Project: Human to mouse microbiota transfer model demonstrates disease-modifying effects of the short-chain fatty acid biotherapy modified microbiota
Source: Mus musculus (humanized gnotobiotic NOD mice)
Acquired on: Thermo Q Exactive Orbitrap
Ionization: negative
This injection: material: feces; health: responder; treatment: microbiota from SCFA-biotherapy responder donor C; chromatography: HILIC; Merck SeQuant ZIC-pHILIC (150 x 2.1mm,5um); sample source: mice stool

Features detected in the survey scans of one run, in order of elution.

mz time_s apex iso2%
195.0861 1409 4.8e5 -
183.1125 1409 4.6e5 -
134.9611 1543 5.2e5 -
164.9393 1556 4.1e5 -
190.9186 1557 3.8e5 -
148.9617 1563 3.5e5 -
256.8903 1588 4.7e5 -
232.8959 1589 2.6e5 -
252.8921 1597 2.5e5 -
156.9430 1607 1.7e6 -
222.9148 1617 6.5e5 -
262.9072 1617 2.7e5 -
328.8790 1618 2.4e5 -
235.9044 1619 2.4e5 -
99.0199 1624 2.7e5 -
146.9658 1625 1.3e6 -
167.9315 1625 7.1e5 -
114.0195 1626 2.6e5 -
100.0039 1626 2.6e5 -
293.1756 1627 2.4e6 2
96.9696 1627 2.0e6 -
98.9667 1627 6.7e5 -
188.8973 1627 2.7e5 -
208.9344 1628 1.2e6 -
236.1052 1628 6.7e5 -
98.0246 1628 5.9e5 -
113.0355 1628 5.8e5 -
166.9835 1628 5.1e5 -
210.9313 1628 4.9e5 -
111.0198 1628 4.6e5 -
232.9245 1628 4.1e5 -
137.0355 1628 3.6e5 -
286.9115 1628 3.2e5 -
168.9485 1628 2.8e5 -
171.1389 1628 2.8e5 -
235.9533 1629 1.8e6 -
313.9306 1629 6.2e5 -
334.8964 1630 1.1e6 54
258.9161 1630 1.0e6 -
154.9472 1630 6.1e5 -
108.0202 1630 4.3e5 -
99.0198 1630 4.2e5 -
257.9190 1630 2.8e5 -
172.9577 1631 1.8e6 -
95.9800 1631 1.6e6 -
96.9773 1631 1.2e6 -
252.8839 1631 6.9e5 -
254.8817 1631 6.6e5 -
134.9729 1631 3.3e5 -
102.0559 1631 3.0e5 -
96.9846 1631 2.8e5 -
194.9395 1631 2.3e5 -
113.0719 1631 2.3e5 -
109.0405 1632 1.3e6 -
136.0515 1632 8.6e5 16
122.0359 1632 8.3e5 -
125.0355 1632 5.3e5 -
107.0249 1632 5.1e5 -
92.0253 1632 4.4e5 -
276.9314 1632 4.1e5 -
140.0464 1632 4.0e5 -
97.0406 1632 4.0e5 -
121.0293 1632 4.0e5 -
121.0406 1632 3.3e5 -
127.0512 1632 3.1e5 -
110.0358 1632 3.0e5 -
152.0464 1632 2.8e5 -
164.0464 1632 2.7e5 -
123.0199 1632 2.6e5 -
138.0308 1632 2.5e5 -
127.9782 1632 2.5e5 -
94.9925 1633 3.3e5 -
111.0563 1633 2.9e5 -
198.9541 1635 2.8e5 -
134.0359 1636 3.7e5 -
124.0515 1636 3.7e5 -
199.1701 1637 1.7e6 -
148.0515 1637 4.6e5 -
120.0565 1637 2.5e5 -
106.0409 1638 2.1e6 -
132.0566 1638 3.6e5 -
163.0623 1638 3.0e5 -
150.0671 1638 2.5e5 -
123.0562 1638 2.4e5 -
91.0300 1639 3.9e5 -
243.9967 1639 3.6e5 -
167.0577 1639 3.5e5 -
159.9758 1640 3.4e5 -
224.3403 1640 3.3e5 -
307.0040 1641 4.8e5 -
116.9284 1641 3.2e5 -
269.0454 1641 2.9e5 -
172.9697 1641 2.6e5 -
94.9928 1642 4.6e5 -
162.3288 1643 1.3e6 -
168.0499 1643 3.6e5 -
115.0763 1643 2.9e5 -
204.3333 1644 1.5e6 -
96.9598 1644 4.1e5 -
283.9754 1644 2.8e5 -
